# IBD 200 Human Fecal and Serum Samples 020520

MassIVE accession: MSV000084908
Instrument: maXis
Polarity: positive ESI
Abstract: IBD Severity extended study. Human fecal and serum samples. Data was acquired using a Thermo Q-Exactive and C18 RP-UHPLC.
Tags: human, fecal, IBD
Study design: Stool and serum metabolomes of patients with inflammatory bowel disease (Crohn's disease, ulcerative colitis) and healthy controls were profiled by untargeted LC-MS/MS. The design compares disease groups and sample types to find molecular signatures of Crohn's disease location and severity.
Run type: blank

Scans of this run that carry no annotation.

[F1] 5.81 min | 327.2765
121.0150: 100; 77.0061: 85; 137.0090: 36; 95.0169: 19; 153.0055: 17
155.0203: 13; 95.0862: 11; 117.0390: 10; 109.0663: 10; 118.9974: 10
81.0727: 9; 109.1025: 9; 101.0417: 9; 114.9540: 7

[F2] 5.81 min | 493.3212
184.0748: 100; 104.1081: 33; 493.3153: 28; 125.0008: 9; 86.0975: 8
313.2766: 4; 478.3305: 4; 185.0778: 4; 258.1130: 2; 166.0627: 2
479.3353: 1

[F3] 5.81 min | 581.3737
581.3669: 100; 184.0739: 27; 321.2408: 5; 478.3282: 4; 303.2247: 3
277.2150: 3; 185.0776: 3; 104.1108: 3; 317.2195: 2; 329.1960: 2
279.2380: 2; 355.2220: 2; 383.2471: 2; 295.1917: 1

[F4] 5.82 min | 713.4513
713.4450: 100; 184.0738: 30; 185.0764: 6; 321.2461: 5; 415.2816: 4
657.3721: 4; 413.2644: 4; 711.4272: 3; 320.2301: 3; 710.4591: 3
367.2684: 3; 409.2455: 3; 419.2764: 3; 455.3438: 3

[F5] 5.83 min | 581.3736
581.3664: 100; 184.0749: 15; 321.2388: 4; 319.2278: 2; 104.1068: 2
303.2329: 2; 478.3282: 1; 305.2417: 1; 329.1933: 1; 323.2584: 1
307.2606: 1; 277.2114: 1; 279.2262: 1; 322.2415: 1

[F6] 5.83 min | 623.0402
321.2415: 100; 184.0745: 67; 540.0071: 62; 322.2460: 28; 477.9937: 20
558.0176: 20; 319.2254: 19; 475.9969: 10; 323.2526: 8; 393.9732: 8
455.9883: 7; 331.9563: 6; 185.0787: 6; 415.9736: 6

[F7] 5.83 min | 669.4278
669.4198: 100; 184.0748: 71; 321.2422: 7; 666.4377: 6; 185.0792: 4
319.2250: 4; 322.2462: 3; 367.2655: 3; 666.3942: 2; 368.2676: 2
667.4296: 2; 89.0617: 2; 478.3295: 2; 369.2730: 2

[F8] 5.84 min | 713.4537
713.4459: 100; 184.0748: 14; 133.0870: 2; 177.1124: 2; 710.4405: 2
321.2491: 2; 89.0615: 2; 368.2677: 2; 417.2416: 2; 657.3727: 2
657.3226: 1; 711.4169: 1; 711.4626: 1; 337.2337: 1

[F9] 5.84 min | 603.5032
319.2261: 100; 321.2411: 93; 305.2468: 37; 320.2287: 20; 322.2451: 19
305.2098: 11; 184.0765: 7; 306.2507: 5; 323.2552: 4; 307.2240: 4
303.2306: 4; 303.1952: 2; 306.2145: 2; 307.2597: 2

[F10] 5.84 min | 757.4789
757.4728: 100; 184.0740: 32; 185.0789: 6; 321.2383: 2; 754.4672: 2
459.3353: 2; 755.4343: 2; 177.1138: 2; 104.1080: 2; 462.2896: 1
312.2293: 1; 335.2061: 1; 327.1761: 1; 445.2375: 1

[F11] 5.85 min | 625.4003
622.0295: 100; 625.3925: 98; 623.0302: 30; 184.0748: 22; 540.0049: 13
321.2426: 6; 319.2275: 6; 477.9912: 4; 558.0125: 4; 393.9693: 3
455.9896: 3; 320.2306: 2; 413.9748: 2; 322.2441: 2

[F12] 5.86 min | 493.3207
493.3144: 100; 184.0747: 98; 104.1081: 31; 125.0015: 7; 86.0978: 7
478.3311: 4; 313.2746: 4; 258.1114: 2; 185.0789: 2; 166.0673: 1
105.1102: 1; 98.9854: 1

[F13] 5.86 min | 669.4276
669.4196: 100; 184.0749: 33; 321.2414: 4; 185.0765: 3; 319.2267: 2
666.4278: 2; 367.2645: 2; 322.2436: 1; 323.2573: 1; 489.3622: 1
104.1090: 1; 153.0043: 1; 373.2281: 1; 506.3612: 1

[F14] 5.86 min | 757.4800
757.4703: 100; 184.0742: 17; 459.2515: 2; 124.0808: 2; 754.4975: 2
185.0734: 1; 755.4104: 1; 465.2743: 1; 498.3858: 1; 474.3044: 1
381.2371: 1; 696.3986: 1; 177.1160: 1; 461.3302: 1

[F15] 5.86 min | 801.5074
801.4980: 100; 184.0747: 23; 185.0803: 3; 518.3239: 3; 799.5385: 2
177.1168: 2; 502.2745: 1; 133.0874: 1; 89.0621: 1; 465.2222: 1
104.1082: 1; 497.2485: 1; 605.2607: 1; 798.5309: 1

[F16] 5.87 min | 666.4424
184.0750: 100; 321.2410: 14; 319.2263: 14; 185.0783: 7; 277.2177: 6
367.2639: 5; 664.4532: 5; 133.0880: 5; 86.0971: 4; 383.2535: 4
89.0621: 3; 177.1147: 3; 322.2423: 3; 125.0010: 3

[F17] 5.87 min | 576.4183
321.2410: 100; 319.2259: 97; 277.2165: 60; 184.0745: 37; 305.2457: 28
320.2286: 23; 322.2458: 19; 133.0861: 17; 233.1884: 14; 293.2097: 14
89.0598: 13; 295.1624: 10; 335.2192: 9; 278.2169: 8

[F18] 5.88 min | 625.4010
622.0295: 100; 625.3920: 89; 623.0327: 27; 184.0746: 25; 540.0096: 11
321.2434: 5; 319.2248: 4; 558.0212: 4; 477.9896: 4; 393.9706: 3
322.2464: 2; 185.0786: 2; 541.0090: 2; 455.9869: 2

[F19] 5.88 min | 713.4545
184.0743: 100; 657.3765: 17; 185.0782: 16; 367.2677: 15; 533.3810: 11
321.2384: 9; 506.3618: 9; 319.2333: 9; 531.3672: 8; 417.3004: 8
455.3385: 7; 478.3259: 7; 305.2454: 7; 322.2442: 7

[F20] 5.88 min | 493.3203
493.3143: 100; 184.0750: 95; 104.1080: 34; 125.0010: 10; 86.0982: 9
478.3292: 6; 258.1134: 3; 313.2783: 3; 166.0649: 3; 185.0786: 3
105.1109: 2; 381.1944: 2; 171.0640: 1; 259.1160: 1

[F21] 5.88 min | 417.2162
327.1795: 100; 417.2136: 47; 387.2001: 45; 328.1824: 23; 357.1889: 18
69.0709: 17; 185.1554: 15; 83.0886: 10; 181.1199: 9; 358.1906: 9
86.0960: 8; 337.2046: 8; 185.0479: 7; 345.1603: 7

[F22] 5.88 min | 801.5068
801.4963: 100; 184.0762: 17; 799.4499: 3; 518.3242: 2; 86.0976: 2
435.7455: 2; 104.1093: 2; 473.2949: 1; 452.7699: 1; 89.0586: 1
389.1814: 1; 105.1076: 1; 265.1646: 1; 443.7762: 1

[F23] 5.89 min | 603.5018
319.2258: 100; 321.2417: 86; 305.2470: 40; 320.2296: 23; 322.2444: 19
305.2105: 16; 184.0760: 6; 306.2511: 5; 303.2316: 4; 323.2551: 4
179.0035: 3; 89.0598: 3; 277.2195: 2; 341.3071: 2

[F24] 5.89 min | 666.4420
184.0749: 100; 321.2408: 20; 185.0772: 10; 319.2240: 9; 367.2675: 6
277.2178: 6; 89.0596: 4; 322.2451: 4; 664.4492: 3; 647.4395: 3
506.3557: 3; 368.2621: 3; 381.2472: 2; 478.3264: 2

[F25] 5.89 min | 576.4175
321.2418: 100; 319.2271: 74; 184.0758: 50; 277.2149: 32; 305.2463: 29
133.0862: 16; 320.2283: 15; 322.2487: 13; 291.1928: 11; 278.2206: 9
121.0648: 9; 233.1921: 9; 89.0609: 9; 337.2031: 8

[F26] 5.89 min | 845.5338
845.5272: 100; 184.0738: 29; 843.4726: 4; 518.3243: 3; 546.3543: 3
591.3870: 3; 295.1539: 3; 337.2050: 3; 407.2037: 3; 565.4390: 3
593.4127: 2; 101.0626: 2; 559.3430: 2; 843.6668: 2

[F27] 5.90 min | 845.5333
845.5256: 100; 184.0745: 38; 104.1079: 10; 321.2371: 5; 546.3632: 4
355.2171: 4; 537.3725: 4; 496.3378: 3; 824.5489: 3; 535.3945: 3
186.0779: 2; 595.4882: 2; 423.1845: 2; 544.3379: 2

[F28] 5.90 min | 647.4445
184.0744: 100; 349.2732: 38; 321.2426: 28; 319.2268: 26; 347.2569: 19
367.2653: 12; 335.2202: 11; 305.2434: 9; 351.2133: 8; 506.3632: 7
351.2545: 7; 349.2375: 6; 322.2426: 6; 348.2632: 6

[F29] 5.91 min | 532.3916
305.2488: 100; 277.2178: 90; 321.2414: 78; 133.0886: 71; 184.0749: 61
121.0660: 58; 319.2270: 52; 89.0604: 49; 506.3592: 47; 233.1946: 44
478.3298: 43; 507.3734: 42; 307.2604: 41; 281.1814: 40

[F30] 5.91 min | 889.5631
184.0748: 100; 104.1071: 68; 635.4565: 52; 185.0797: 51; 580.2916: 48
602.4004: 46; 351.1903: 45; 117.0952: 44; 631.4193: 44; 546.3528: 44
609.4590: 40; 69.0715: 39; 603.3859: 39; 438.1628: 37

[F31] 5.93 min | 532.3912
277.2166: 100; 321.2428: 55; 305.2502: 48; 506.3580: 36; 319.2212: 35
184.0735: 28; 479.3379: 26; 104.1072: 25; 89.0611: 21; 223.1089: 21
233.1828: 21; 513.4133: 20; 530.3167: 17; 307.2625: 17

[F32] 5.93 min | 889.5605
889.5479: 100; 133.0878: 12; 184.0754: 12; 887.6038: 10; 104.1073: 9
631.4055: 7; 424.2001: 7; 887.5103: 7; 405.1991: 6; 117.0916: 6
319.2300: 6; 581.4030: 6; 546.3546: 6; 545.3389: 5

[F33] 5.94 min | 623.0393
321.2421: 100; 184.0750: 74; 623.0325: 59; 540.0071: 56; 322.2452: 33
558.0178: 20; 477.9883: 20; 319.2249: 18; 393.9719: 11; 323.2535: 9
475.9945: 8; 455.9906: 8; 541.0083: 6; 320.2297: 6

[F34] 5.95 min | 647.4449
184.0747: 100; 349.2728: 32; 321.2425: 27; 347.2563: 24; 319.2274: 21
367.2674: 15; 349.2443: 14; 320.2286: 12; 335.2203: 10; 347.2190: 10
351.2175: 10; 348.2601: 9; 351.1812: 7; 478.3282: 6

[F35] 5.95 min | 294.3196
95.0500: 100; 294.3196: 40; 81.0720: 23; 109.0654: 22; 95.0871: 21
107.0867: 17; 93.0690: 13; 109.1023: 10; 91.0555: 10; 79.0535: 9
81.0345: 8; 153.0253: 8; 124.0144: 7; 221.1892: 7

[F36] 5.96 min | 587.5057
305.2476: 100; 319.2264: 50; 321.2422: 42; 306.2492: 21; 305.2098: 20
303.2335: 20; 285.1679: 11; 320.2270: 10; 307.2602: 10; 322.2466: 9
329.1959: 8; 335.2173: 7; 184.0743: 7; 304.2322: 7

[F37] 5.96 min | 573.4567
319.2251: 100; 321.2419: 73; 277.2165: 30; 305.2475: 24; 291.2293: 17
320.2306: 17; 133.0873: 14; 184.0755: 12; 293.2117: 12; 322.2444: 11
478.3293: 10; 233.1929: 9; 337.2054: 8; 317.2091: 8

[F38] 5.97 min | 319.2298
319.2255: 100; 114.9544: 16; 132.9637: 16; 190.9516: 13; 109.1027: 13
95.0847: 11; 121.0170: 10; 137.0078: 9; 81.0708: 9; 167.0370: 8
119.0870: 8; 124.9926: 8; 67.0554: 8; 293.1807: 8

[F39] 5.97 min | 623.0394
321.2411: 100; 184.0747: 96; 623.0334: 90; 540.0078: 62; 322.2444: 33
477.9903: 22; 319.2269: 21; 558.0170: 21; 475.9965: 14; 455.9908: 10
393.9730: 10; 323.2517: 10; 541.0078: 9; 320.2301: 8

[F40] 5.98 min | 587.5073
305.2467: 100; 319.2258: 40; 321.2412: 29; 306.2503: 22; 303.2314: 18
305.2118: 13; 307.2629: 12; 317.2169: 7; 320.2298: 7; 329.1968: 6
306.2143: 6; 322.2428: 6; 291.2339: 6; 303.1963: 6

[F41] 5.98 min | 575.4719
319.2261: 100; 321.2420: 76; 320.2327: 27; 277.2164: 23; 305.2444: 22
184.0733: 18; 322.2412: 9; 278.2184: 8; 307.2618: 8; 317.2128: 7
306.2465: 6; 506.3562: 6; 478.3273: 6; 302.2375: 6

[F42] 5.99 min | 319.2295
319.2259: 100; 114.9527: 16; 98.9774: 10; 317.3080: 10; 150.9749: 9
153.0077: 9; 303.3079: 9; 93.0694: 8; 174.9545: 8; 317.1983: 8
121.0152: 7; 135.1111: 7; 192.9655: 7; 69.0446: 7

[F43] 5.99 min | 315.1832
95.0507: 100; 207.0329: 26; 225.0418: 26; 69.0707: 25; 109.0672: 23
95.0861: 20; 93.0712: 15; 221.1888: 15; 83.0845: 15; 71.0858: 14
121.0927: 14; 81.0689: 13; 79.0553: 13; 127.0100: 11

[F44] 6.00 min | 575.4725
319.2263: 100; 321.2419: 82; 320.2309: 24; 305.2484: 22; 184.0733: 21
277.2174: 15; 322.2440: 13; 307.2589: 12; 293.2091: 8; 506.3625: 7
291.2310: 7; 278.2186: 7; 573.4175: 7; 323.2463: 6

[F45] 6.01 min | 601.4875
319.2261: 100; 321.2414: 58; 305.2471: 29; 320.2297: 19; 322.2445: 11
305.2120: 6; 306.2527: 5; 303.2305: 5; 315.1806: 4; 317.2109: 4
184.0740: 3; 341.3073: 2; 179.0035: 2; 180.9815: 2

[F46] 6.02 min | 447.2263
327.1790: 100; 447.2215: 67; 387.2003: 52; 417.2099: 47; 184.0748: 22
445.2945: 21; 418.2145: 19; 169.1028: 16; 357.1881: 15; 95.0895: 15
243.1212: 15; 337.2109: 13; 381.2340: 13; 143.1445: 13

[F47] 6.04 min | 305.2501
121.0146: 100; 137.0097: 71; 153.0049: 29; 118.9985: 25; 121.0898: 17
104.9836: 14; 171.0144: 10; 122.0142: 8; 134.0981: 7; 122.9937: 6
138.9882: 5; 139.0247: 5; 138.0097: 5; 122.0953: 5

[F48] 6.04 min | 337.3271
337.3230: 100; 69.0460: 84; 335.3067: 69; 179.0705: 12; 114.9536: 11
193.0846: 9; 271.1612: 8; 121.0158: 8; 95.0514: 6; 83.0854: 6
123.1194: 5; 77.0050: 5; 81.0720: 5; 128.0004: 5

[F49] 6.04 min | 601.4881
319.2263: 100; 321.2414: 61; 305.2464: 31; 320.2296: 19; 322.2458: 8
303.2305: 5; 306.2507: 4; 305.2117: 4; 317.2127: 3; 315.1793: 3
341.3073: 2; 179.0024: 2; 506.3612: 2; 184.0761: 2

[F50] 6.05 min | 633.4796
184.0751: 100; 335.2208: 72; 319.2267: 70; 321.2411: 52; 337.2351: 26
320.2314: 23; 336.2250: 15; 349.2747: 8; 478.3351: 7; 329.1962: 7
333.2115: 7; 322.2465: 7; 185.0756: 6; 165.0533: 6

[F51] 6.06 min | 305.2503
121.0145: 100; 137.0096: 57; 118.9990: 19; 121.0893: 15; 153.0055: 13
155.0200: 11; 104.9823: 9; 171.0155: 8; 122.0142: 7; 75.0280: 6
138.9916: 6; 138.0110: 5; 134.0992: 4; 148.1135: 4

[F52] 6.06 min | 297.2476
95.0502: 100; 95.0872: 24; 109.0658: 24; 81.0707: 23; 221.1929: 16
91.0546: 13; 121.1027: 11; 93.0710: 10; 79.0556: 9; 83.0870: 9
96.0538: 9; 105.0702: 9; 81.0350: 9; 109.1016: 8

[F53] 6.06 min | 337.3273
337.3234: 100; 69.0457: 62; 335.3069: 61; 114.9526: 8; 193.0850: 7
82.0536: 7; 153.0018: 7; 93.0713: 6; 98.9758: 5; 109.1017: 5
127.9960: 4; 181.0547: 4; 289.1858: 4; 69.0703: 4

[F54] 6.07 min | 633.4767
184.0750: 100; 319.2257: 64; 335.2215: 55; 321.2419: 53; 337.2359: 24
320.2285: 13; 322.2425: 9; 336.2221: 8; 349.2762: 8; 337.3248: 8
333.2043: 7; 506.3585: 6; 193.0845: 6; 333.2466: 5

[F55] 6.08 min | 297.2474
95.0501: 100; 95.0861: 26; 67.0553: 18; 109.0656: 17; 81.0705: 16
79.0562: 14; 93.0707: 13; 105.0712: 11; 107.0861: 8; 91.0564: 7
221.1936: 7; 99.0457: 7; 109.1003: 7; 81.0355: 6

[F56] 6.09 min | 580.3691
184.0751: 100; 321.2434: 25; 319.2248: 12; 322.2432: 10; 185.0779: 10
580.3605: 10; 323.2532: 8; 277.2152: 8; 506.3640: 7; 305.2458: 7
478.3371: 6; 285.1664: 6; 320.2307: 6; 86.0967: 5

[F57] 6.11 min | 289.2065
121.0144: 100; 137.0093: 79; 118.9993: 51; 153.0044: 33; 104.9833: 27
122.9940: 19; 171.0154: 18; 122.0150: 14; 75.0266: 14; 155.0202: 14
123.0136: 9; 138.0097: 9; 138.9883: 8; 172.0149: 7

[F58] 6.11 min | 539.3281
537.3400: 100; 539.3209: 86; 506.3673: 15; 104.1089: 13; 256.3034: 10
536.3216: 10; 205.1062: 9; 337.2065: 9; 285.1728: 9; 327.1805: 8
301.0983: 8; 478.3335: 8; 523.3219: 8; 307.2077: 7

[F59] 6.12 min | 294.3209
95.0501: 100; 81.0712: 43; 109.0656: 31; 95.0861: 30; 93.0706: 22
221.1932: 17; 97.0653: 16; 99.0447: 16; 79.0561: 16; 107.0851: 12
81.0342: 11; 105.0711: 11; 67.0563: 10; 71.0526: 10

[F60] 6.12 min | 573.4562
319.2260: 100; 321.2405: 54; 305.2466: 35; 277.2156: 26; 320.2305: 24
322.2453: 12; 317.2086: 11; 291.2299: 10; 184.0728: 7; 293.2139: 7
303.2349: 6; 278.2190: 5; 307.2618: 5; 306.2546: 5

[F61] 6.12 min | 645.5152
184.0757: 100; 349.2715: 85; 319.2263: 83; 347.2570: 82; 321.2408: 47
349.2358: 27; 345.1963: 23; 335.2210: 22; 478.3311: 22; 348.2617: 21
355.2151: 21; 337.2097: 20; 347.2171: 18; 350.2771: 18

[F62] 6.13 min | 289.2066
121.0145: 100; 137.0097: 66; 118.9988: 41; 153.0053: 34; 104.9835: 20
171.0155: 15; 155.0204: 14; 122.9931: 13; 75.0275: 11; 122.0149: 9
138.9899: 8; 138.0088: 8; 156.9983: 6; 123.0115: 4

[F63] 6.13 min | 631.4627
319.2262: 100; 321.2416: 69; 335.2203: 61; 184.0740: 39; 320.2317: 21
337.2353: 20; 336.2263: 17; 349.2750: 16; 322.2459: 11; 333.2429: 11
347.2583: 11; 333.2032: 11; 506.3606: 9; 449.2875: 8

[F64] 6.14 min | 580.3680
184.0749: 100; 321.2434: 17; 319.2277: 10; 305.2485: 6; 580.3608: 6
506.3569: 6; 329.1960: 6; 322.2421: 5; 309.2278: 5; 478.3275: 4
318.2388: 4; 322.2104: 4; 303.2278: 4; 86.0993: 4

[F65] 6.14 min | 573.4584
319.2261: 100; 321.2420: 75; 305.2474: 29; 277.2179: 22; 320.2311: 13
478.3341: 10; 291.2310: 9; 322.2510: 9; 506.3628: 8; 307.2648: 8
303.2361: 6; 293.2107: 6; 184.0742: 6; 295.1644: 5

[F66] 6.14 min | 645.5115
319.2262: 100; 184.0751: 99; 349.2722: 95; 347.2578: 89; 321.2408: 64
345.1939: 33; 350.2763: 28; 349.2403: 27; 320.2244: 22; 355.2139: 19
478.3351: 18; 367.2678: 18; 305.2462: 17; 137.0088: 15

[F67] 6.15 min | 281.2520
95.0501: 100; 99.0453: 83; 81.0707: 83; 95.0872: 76; 79.0551: 62
85.0289: 52; 149.0246: 46; 71.0494: 38; 67.0551: 36; 109.1014: 33
105.0712: 32; 93.0709: 32; 279.2350: 26; 123.0826: 23

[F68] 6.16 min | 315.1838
95.0499: 100; 95.0861: 28; 221.1923: 20; 109.0652: 16; 67.0536: 15
79.0544: 15; 99.0457: 14; 137.0117: 12; 174.9593: 10; 132.9653: 10
71.0493: 10; 81.0316: 9; 108.9987: 9; 109.1019: 9

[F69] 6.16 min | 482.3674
104.1078: 100; 184.0746: 60; 125.0005: 32; 482.3618: 23; 86.0978: 15
314.2083: 11; 190.9497: 9; 310.3129: 9; 105.1110: 8; 295.2049: 8
315.2169: 8; 201.1230: 8; 223.1032: 7; 341.3056: 7

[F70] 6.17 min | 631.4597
319.2264: 100; 335.2211: 67; 321.2418: 42; 184.0742: 37; 320.2286: 21
337.2409: 17; 333.2424: 13; 349.2743: 12; 336.2250: 11; 333.2099: 11
322.2417: 10; 573.2771: 9; 335.2559: 9; 329.1985: 7

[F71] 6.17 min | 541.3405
539.3207: 100; 541.3354: 91; 319.2241: 42; 485.2652: 30; 184.0759: 27
305.2454: 24; 289.2168: 23; 329.1990: 20; 205.1085: 17; 478.3291: 17
137.0100: 15; 223.1290: 15; 95.0860: 14; 506.3587: 13

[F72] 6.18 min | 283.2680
95.0866: 100; 81.0712: 74; 67.0550: 58; 93.0706: 51; 99.0444: 51
79.0545: 37; 107.0870: 36; 109.1025: 34; 71.0503: 29; 91.0558: 28
83.0861: 28; 97.0660: 27; 83.0505: 25; 105.0719: 22

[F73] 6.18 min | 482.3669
104.1080: 100; 184.0743: 57; 482.3636: 25; 125.0014: 21; 86.0975: 18
105.1086: 9; 478.3326: 9; 363.1667: 8; 337.2081: 8; 319.2237: 7
170.1129: 7; 137.0110: 6; 306.7160: 6; 310.3117: 6

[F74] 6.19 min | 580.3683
184.0747: 100; 301.1437: 18; 321.2417: 18; 305.2468: 17; 319.2268: 11
277.2142: 10; 86.0972: 7; 322.2473: 6; 306.2549: 6; 580.3647: 6
303.2372: 6; 329.1964: 6; 323.2548: 5; 506.3636: 4

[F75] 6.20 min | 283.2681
95.0869: 100; 81.0706: 60; 93.0708: 37; 79.0558: 33; 69.0708: 31
67.0550: 28; 85.0297: 22; 121.1027: 20; 71.0505: 19; 109.1032: 18
99.0452: 18; 83.0875: 17; 97.0670: 12; 137.0972: 12

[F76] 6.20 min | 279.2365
149.0243: 100; 95.0500: 63; 95.0868: 33; 279.2350: 28; 81.0707: 24
99.0447: 21; 121.0294: 18; 107.0888: 16; 93.0707: 12; 71.0503: 12
85.0289: 11; 124.0548: 10; 109.1014: 10; 123.0813: 9

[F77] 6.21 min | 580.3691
184.0748: 100; 305.2462: 18; 301.1443: 14; 321.2417: 13; 580.3619: 6
307.2627: 6; 277.2153: 6; 319.2289: 6; 185.0781: 5; 303.2337: 5
124.9998: 4; 283.2641: 4; 311.2385: 4; 478.3281: 4

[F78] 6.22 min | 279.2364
95.0501: 100; 149.0237: 94; 95.0868: 43; 85.0296: 34; 81.0708: 30
93.0704: 28; 79.0548: 26; 67.0550: 26; 150.0274: 16; 99.0466: 16
137.0613: 15; 109.0658: 14; 71.0494: 13; 124.0542: 12

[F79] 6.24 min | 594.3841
184.0749: 100; 319.2256: 25; 321.2425: 13; 307.2621: 9; 185.0798: 8
125.0038: 4; 506.3634: 3; 337.2043: 3; 320.2256: 3; 324.2256: 3
314.2149: 3; 323.2533: 3; 321.2026: 3; 305.2447: 2

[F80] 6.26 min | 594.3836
184.0755: 100; 319.2262: 28; 321.2424: 15; 307.2644: 13; 320.2285: 10
185.0795: 9; 594.3775: 6; 279.2327: 5; 322.2404: 5; 86.0994: 4
335.2240: 4; 305.2447: 4; 317.2202: 4; 291.1973: 3

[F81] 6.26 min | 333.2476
121.0138: 100; 179.0692: 69; 122.0148: 48; 137.0096: 48; 331.2257: 46
123.0120: 45; 193.0193: 38; 165.0554: 36; 193.0850: 35; 224.1189: 35
153.0054: 33; 227.0250: 32; 188.1284: 30; 314.2122: 29

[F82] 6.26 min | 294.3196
193.0181: 100; 225.0451: 56; 211.0291: 54; 209.0142: 53; 207.0333: 48
227.0245: 47; 191.0036: 28; 95.0501: 26; 194.0181: 19; 195.0157: 13
228.0240: 12; 210.0149: 11; 149.0464: 11; 208.0359: 9

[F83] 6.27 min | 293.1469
193.0182: 100; 209.0133: 62; 211.0290: 51; 227.0246: 44; 225.0446: 44
207.0338: 39; 191.0034: 33; 194.0191: 21; 210.0146: 12; 228.0239: 10
195.0137: 10; 212.0311: 9; 226.0453: 9; 195.0008: 8

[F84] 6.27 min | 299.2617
95.0497: 100; 95.0863: 27; 109.0658: 21; 93.0708: 21; 81.0702: 19
109.1020: 16; 81.0353: 14; 221.1921: 14; 107.0867: 11; 123.1183: 9
67.0549: 9; 96.0528: 9; 121.1028: 8; 119.0860: 8

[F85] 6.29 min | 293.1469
193.0185: 100; 211.0283: 54; 209.0140: 51; 227.0243: 45; 225.0452: 41
207.0338: 38; 191.0029: 31; 194.0190: 16; 195.0137: 12; 210.0145: 11
226.0458: 10; 212.0294: 10; 228.0243: 9; 176.9881: 8

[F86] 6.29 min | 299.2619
95.0504: 100; 81.0710: 21; 107.0873: 15; 95.0869: 15; 96.0544: 12
91.0551: 11; 109.0650: 11; 93.0706: 10; 67.0556: 9; 81.0351: 8
221.1900: 7; 97.1028: 6; 109.0995: 5; 119.0850: 5

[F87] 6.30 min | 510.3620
184.0749: 100; 104.1079: 37; 506.3598: 22; 507.3275: 16; 86.0983: 16
109.1012: 12; 508.3277: 11; 339.2891: 11; 508.3695: 9; 269.1500: 8
240.1016: 8; 344.2476: 8; 125.0018: 8; 137.0090: 7

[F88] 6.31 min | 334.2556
69.0459: 100; 193.0835: 79; 179.0700: 61; 193.0186: 54; 165.0535: 47
139.0070: 43; 332.3293: 31; 223.1001: 30; 137.0099: 29; 207.0353: 27
170.1161: 27; 207.1058: 27; 123.0109: 26; 137.0590: 25

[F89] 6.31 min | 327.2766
77.0067: 100; 121.0146: 76; 137.0097: 47; 153.0048: 20; 95.0171: 17
118.9996: 17; 155.0189: 13; 81.0702: 11; 171.0156: 10; 174.9594: 8
95.0867: 8; 104.9831: 8; 109.1025: 6; 61.0112: 6

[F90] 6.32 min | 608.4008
184.0755: 100; 321.2413: 27; 305.2461: 22; 323.2571: 12; 322.2472: 9
319.2276: 6; 185.0772: 6; 608.3972: 5; 306.2507: 5; 307.2140: 5
279.2333: 5; 329.2033: 4; 303.2291: 4; 478.3332: 3

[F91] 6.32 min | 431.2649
269.1516: 100; 270.1556: 23; 184.0775: 18; 345.1602: 16; 340.2296: 14
339.2304: 13; 363.1726: 13; 381.1810: 11; 329.1159: 9; 429.2708: 8
302.2346: 8; 364.1685: 8; 193.0182: 8; 174.9570: 8
